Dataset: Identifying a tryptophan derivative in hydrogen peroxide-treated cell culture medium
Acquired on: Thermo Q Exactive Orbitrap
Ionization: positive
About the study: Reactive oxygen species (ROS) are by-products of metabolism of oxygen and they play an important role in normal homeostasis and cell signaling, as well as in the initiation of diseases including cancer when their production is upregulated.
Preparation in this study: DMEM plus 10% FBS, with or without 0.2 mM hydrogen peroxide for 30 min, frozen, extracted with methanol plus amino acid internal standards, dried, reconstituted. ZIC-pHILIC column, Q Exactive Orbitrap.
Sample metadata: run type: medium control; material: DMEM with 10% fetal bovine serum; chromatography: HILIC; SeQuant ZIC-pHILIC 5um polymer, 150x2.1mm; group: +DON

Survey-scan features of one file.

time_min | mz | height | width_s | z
4.47 | 124.112 | 4.6e4 | 28 | -
4.49 | 208.154 | 1.8e5 | 31 | 1
4.49 | 210.133 | 3.9e4 | 42 | -
4.51 | 79.042 | 7.0e4 | 10 | -
4.53 | 79.009 | 2.6e5 | 13 | -
4.53 | 202.118 | 1.3e5 | 26 | -
4.53 | 175.058 | 9.0e4 | 38 | -
4.55 | 80.021 | 1.0e5 | 15 | -
4.55 | 226.003 | 5.3e4 | 15 | -
4.55 | 299.109 | 5.3e4 | 34 | -
4.55 | 122.678 | 4.9e4 | 19 | -
4.55 | 195.084 | 4.2e4 | 22 | -
4.55 | 126.055 | 4.0e4 | 32 | -
4.55 | 125.096 | 4.0e4 | 22 | -
4.58 | 191.091 | 4.2e5 | 27 | -
4.58 | 80.050 | 1.0e5 | 16 | -
4.58 | 143.081 | 6.0e4 | 28 | -
4.58 | 122.681 | 4.8e4 | 14 | -
4.58 | 89.056 | 4.2e4 | 10 | -
4.58 | 237.072 | 3.9e4 | 50 | -
4.58 | 157.035 | 3.9e4 | 14 | -
4.58 | 93.041 | 3.7e4 | 60 | -
4.60 | 120.048 | 1.7e5 | 13 | -
4.60 | 124.033 | 1.5e5 | 19 | -
4.60 | 167.053 | 1.4e5 | 9 | -
4.60 | 113.071 | 1.2e5 | 28 | -
4.60 | 237.134 | 1.2e5 | 25 | -
4.60 | 227.175 | 1.0e5 | 25 | -
4.60 | 118.086 | 7.6e4 | 25 | -
4.60 | 84.064 | 6.7e4 | 51 | -
4.60 | 306.289 | 6.2e4 | 44 | -
4.60 | 159.157 | 5.9e4 | 6 | -
4.60 | 127.087 | 5.6e4 | 10 | -
4.60 | 160.108 | 5.4e4 | 27 | -
4.60 | 173.080 | 4.8e4 | 18 | -
4.60 | 123.431 | 4.5e4 | 16 | -
4.60 | 218.102 | 4.3e4 | 19 | -
4.62 | 164.081 | 2.8e5 | 16 | 1
4.62 | 288.191 | 4.8e4 | 29 | -
4.64 | 208.117 | 1.3e5 | 21 | -
4.64 | 172.096 | 1.2e5 | 40 | -
4.64 | 220.590 | 1.1e5 | 9 | -
4.64 | 185.091 | 5.0e4 | 32 | -
4.64 | 400.886 | 4.8e4 | 32 | -
4.64 | 105.045 | 4.6e4 | 11 | -
4.66 | 119.061 | 3.7e5 | 18 | 1
4.66 | 125.062 | 2.5e5 | 18 | -
4.66 | 96.045 | 2.4e5 | 28 | -
4.66 | 284.330 | 1.8e5 | 40 | 1
4.66 | 79.009 | 1.7e5 | 11 | -
4.66 | 79.035 | 1.5e5 | 14 | -
4.66 | 230.149 | 1.1e5 | 30 | -
4.66 | 314.180 | 9.7e4 | 35 | -
4.66 | 301.255 | 8.0e4 | 27 | 1
4.66 | 190.143 | 6.3e4 | 27 | -
4.66 | 166.049 | 5.8e4 | 32 | -
4.66 | 444.403 | 4.0e4 | 21 | -
4.68 | 277.127 | 5.9e4 | 86 | -
4.68 | 102.055 | 5.7e4 | 41 | -
4.68 | 112.076 | 5.6e4 | 24 | -
4.68 | 149.082 | 5.0e4 | 29 | -
4.68 | 125.096 | 3.8e4 | 5 | -
4.70 | 167.054 | 2.2e5 | 12 | -
4.70 | 124.096 | 5.7e4 | 18 | -
4.70 | 166.974 | 4.6e4 | 24 | -
4.70 | 152.107 | 4.2e4 | 44 | -
4.70 | 167.210 | 3.9e4 | 11 | -
4.72 | 312.361 | 3.8e4 | 48 | -
4.72 | 217.118 | 3.7e4 | 54 | -
4.74 | 280.274 | 2.0e5 | 41 | 1
4.76 | 125.096 | 4.0e4 | 21 | -
4.78 | 97.040 | 4.5e5 | 15 | -
4.81 | 139.098 | 1.2e5 | 21 | -
4.81 | 120.066 | 8.3e4 | 20 | -
4.81 | 189.131 | 5.4e4 | 42 | -
4.81 | 144.927 | 5.0e4 | 119 | -
4.81 | 166.108 | 4.5e4 | 15 | -
4.81 | 233.185 | 4.1e4 | 31 | -
4.83 | 212.038 | 5.1e4 | 24 | -
4.83 | 157.133 | 4.3e4 | 24 | -
4.89 | 114.055 | 1.5e5 | 14 | -
4.89 | 138.055 | 1.1e5 | 17 | -
4.91 | 73.077 | 3.3e5 | 5 | -
4.91 | 142.123 | 2.0e5 | 18 | -
4.91 | 124.112 | 7.7e4 | 24 | -
4.91 | 137.082 | 4.1e4 | 15 | -
4.91 | 107.086 | 3.7e4 | 34 | -
4.93 | 160.097 | 9.4e4 | 44 | -
4.93 | 197.103 | 8.0e4 | 24 | -
4.93 | 166.109 | 4.2e4 | 12 | -
4.96 | 210.109 | 1.0e5 | 48 | -
4.96 | 81.045 | 4.7e4 | 35 | -
4.98 | 176.037 | 1.5e5 | 40 | -
5.02 | 180.044 | 1.6e5 | 65 | -
5.02 | 144.065 | 5.6e4 | 48 | -
5.02 | 108.056 | 5.2e4 | 24 | -
5.04 | 128.954 | 3.6e5 | 156 | -
5.04 | 270.154 | 2.4e5 | 49 | 1
5.04 | 253.127 | 1.6e5 | 49 | -
5.04 | 246.169 | 1.4e5 | 39 | -
5.13 | 324.001 | 7.7e4 | 23 | -
5.13 | 233.149 | 6.9e4 | 42 | -
5.13 | 212.039 | 6.0e4 | 28 | -
5.15 | 210.079 | 3.3e5 | 30 | -
5.15 | 102.092 | 6.9e4 | 45 | -
5.15 | 170.092 | 6.3e4 | 23 | -
5.15 | 202.127 | 4.7e4 | 29 | -
5.15 | 232.056 | 4.0e4 | 23 | -
5.15 | 216.134 | 4.0e4 | 25 | -
5.15 | 228.048 | 3.9e4 | 26 | -
5.18 | 179.103 | 4.6e4 | 23 | -
5.20 | 468.952 | 4.5e4 | 23 | -
5.22 | 121.040 | 5.1e5 | 25 | 1
5.22 | 87.056 | 1.4e5 | 15 | -
5.22 | 146.027 | 6.6e4 | 30 | -
5.22 | 120.056 | 6.3e4 | 14 | -
5.22 | 204.123 | 4.2e4 | 43 | -
5.22 | 232.061 | 4.0e4 | 35 | -
5.22 | 196.076 | 4.0e4 | 31 | -
5.22 | 256.299 | 3.7e4 | 50 | -
5.25 | 227.056 | 8.6e4 | 29 | -
5.25 | 231.063 | 6.0e4 | 25 | -
5.27 | 116.071 | 5.3e5 | 22 | 1
5.27 | 203.138 | 1.5e5 | 46 | -
5.29 | 156.063 | 1.8e5 | 15 | -
5.29 | 150.034 | 5.4e4 | 29 | -
5.29 | 271.074 | 5.2e4 | 33 | -
5.36 | 90.056 | 6.8e4 | 18 | -
5.39 | 124.039 | 2.4e5 | 29 | -
5.39 | 170.081 | 1.5e5 | 21 | 1
5.39 | 151.098 | 6.5e4 | 21 | -
5.48 | 176.092 | 2.7e5 | 28 | -
5.48 | 196.063 | 9.4e4 | 28 | -
5.48 | 233.914 | 4.2e4 | 37 | -
5.50 | 150.055 | 2.5e5 | 15 | 1
5.50 | 183.101 | 1.9e5 | 34 | 1
5.50 | 229.154 | 1.2e5 | 40 | 1
5.50 | 241.104 | 9.6e4 | 36 | 1
5.50 | 158.081 | 8.5e4 | 36 | -
5.50 | 145.097 | 5.6e4 | 21 | -
5.50 | 427.157 | 3.7e4 | 26 | -
5.57 | 226.128 | 1.2e5 | 36 | -
5.57 | 196.094 | 4.0e4 | 30 | -
5.59 | 209.102 | 4.3e5 | 35 | -
5.59 | 269.160 | 6.2e4 | 35 | -
5.59 | 206.081 | 5.3e4 | 23 | -
5.61 | 211.996 | 2.5e5 | 21 | 1
5.61 | 189.123 | 2.0e5 | 30 | 1
5.61 | 251.988 | 4.8e4 | 23 | -
5.61 | 234.161 | 4.0e4 | 29 | -
5.66 | 75.056 | 1.2e5 | 17 | -
5.69 | 156.102 | 3.5e5 | 29 | -
5.69 | 236.091 | 4.4e4 | 29 | -
5.71 | 232.154 | 4.0e5 | 23 | 1
5.73 | 174.112 | 2.9e5 | 29 | 1
5.73 | 128.107 | 1.1e5 | 29 | -
5.73 | 203.102 | 4.2e4 | 36 | -
5.75 | 282.190 | 3.1e5 | 24 | 1
5.75 | 239.138 | 1.6e5 | 215 | -
5.75 | 139.075 | 7.4e4 | 29 | -
5.75 | 335.105 | 6.8e4 | 25 | -
5.75 | 72.045 | 4.2e4 | 18 | -
5.77 | 100.040 | 3.2e5 | 18 | -
5.77 | 117.066 | 3.0e5 | 17 | -
5.77 | 124.087 | 1.7e5 | 125 | -
5.77 | 120.066 | 6.7e4 | 26 | -
5.77 | 210.076 | 5.0e4 | 24 | -
5.77 | 164.091 | 4.9e4 | 23 | -
5.80 | 268.182 | 1.8e5 | 10 | 1
5.80 | 215.175 | 1.5e5 | 24 | 1
5.80 | 268.237 | 1.0e5 | 34 | -
5.80 | 139.050 | 8.4e4 | 9 | -
5.80 | 89.071 | 8.0e4 | 20 | -
5.80 | 151.096 | 5.2e4 | 31 | -
5.82 | 268.022 | 2.0e5 | 13 | -
5.82 | 140.045 | 4.9e4 | 14 | -
5.82 | 176.095 | 4.2e4 | 24 | -
5.87 | 220.059 | 8.0e4 | 8 | -
5.87 | 134.056 | 7.3e4 | 8 | -
5.87 | 133.999 | 7.2e4 | 9 | -
5.87 | 212.152 | 6.7e4 | 13 | -
5.87 | 212.040 | 6.6e4 | 11 | -
5.87 | 305.222 | 6.3e4 | 15 | -
5.87 | 305.029 | 6.1e4 | 11 | -
5.87 | 267.863 | 5.8e4 | 14 | -
5.87 | 260.160 | 5.4e4 | 37 | -
5.90 | 226.227 | 2.4e5 | 30 | -
5.90 | 194.983 | 1.0e5 | 8 | -
5.90 | 114.055 | 7.6e4 | 32 | -
5.90 | 135.088 | 5.0e4 | 37 | -
5.90 | 371.080 | 4.4e4 | 20 | -
5.92 | 252.243 | 5.0e5 | 40 | 1
5.92 | 269.100 | 2.9e5 | 21 | 1
5.92 | 479.191 | 2.5e5 | 19 | 1
5.92 | 372.077 | 1.6e5 | 22 | -
5.92 | 307.130 | 6.2e4 | 17 | -
5.92 | 191.048 | 5.4e4 | 29 | -
5.94 | 268.182 | 1.9e5 | 10 | 1
5.94 | 212.149 | 7.6e4 | 12 | -
5.96 | 268.022 | 2.0e5 | 10 | -
